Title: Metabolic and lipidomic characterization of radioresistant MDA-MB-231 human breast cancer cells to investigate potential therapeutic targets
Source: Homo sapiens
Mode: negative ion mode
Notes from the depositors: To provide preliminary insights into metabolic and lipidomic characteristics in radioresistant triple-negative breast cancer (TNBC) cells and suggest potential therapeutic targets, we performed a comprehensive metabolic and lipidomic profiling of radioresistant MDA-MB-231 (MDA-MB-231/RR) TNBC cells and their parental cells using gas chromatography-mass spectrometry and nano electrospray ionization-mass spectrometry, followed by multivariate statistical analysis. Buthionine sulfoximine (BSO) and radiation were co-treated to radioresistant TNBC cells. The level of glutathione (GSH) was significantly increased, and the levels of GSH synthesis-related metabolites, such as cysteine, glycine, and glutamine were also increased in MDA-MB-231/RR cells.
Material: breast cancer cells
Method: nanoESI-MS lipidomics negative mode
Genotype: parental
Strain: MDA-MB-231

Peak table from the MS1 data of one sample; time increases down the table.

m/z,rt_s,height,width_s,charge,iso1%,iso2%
859.6,61,2.4e3,6,-,-,-
1035.5,61,2.3e3,2,-,-,-
790.3,61,4.6e3,4,-,-,-
607.3,61,3.5e3,3,-,-,-
1040.2,61,2.9e3,1,-,-,-
1040.7,61,2.7e3,3,-,-,-
630.9,61,2.7e3,4,-,-,-
911.7,61,2.4e3,2,-,-,-
624.2,61,2.2e3,2,-,-,-
592.3,61,3.9e3,1,-,-,-
784.1,61,3.6e3,4,-,-,-
600.2,61,3.1e3,4,-,-,-
774.4,61,3.0e3,2,-,-,-
552.3,61,2.9e3,6,-,-,-
732.2,61,2.4e3,8,-,-,-
567.2,61,4.5e3,8,-,-,-
812.4,61,2.8e3,6,-,-,-
1042.5,61,2.8e3,2,-,-,-
746.5,61,2.7e3,5,-,-,-
722.5,61,2.7e3,4,1,50,-
837.8,61,2.5e3,1,-,-,-
865.5,61,2.4e3,6,1,56,-
778.5,61,2.3e3,4,-,-,-
744.6,61,2.2e3,16,-,-,-
609.1,61,5.7e3,7,-,-,-
789.8,61,5.1e3,5,-,-,-
534.4,61,5.0e3,3,-,-,-
758.2,61,4.7e3,8,-,-,-
552.1,61,3.7e3,11,-,-,-
567.6,61,3.6e3,1,1,55,-
597.6,61,3.3e3,20,-,-,-
630.5,61,3.2e3,8,-,-,-
1065.9,61,2.8e3,11,-,-,-
746.6,61,2.3e3,5,-,-,-
538.3,62,4.3e3,10,-,-,-
549.2,62,3.1e3,5,-,-,-
849.5,62,2.6e3,1,-,-,-
552.7,62,2.4e3,2,-,-,-
1087.4,62,2.4e3,3,-,-,-
561.6,62,4.8e3,1,-,-,-
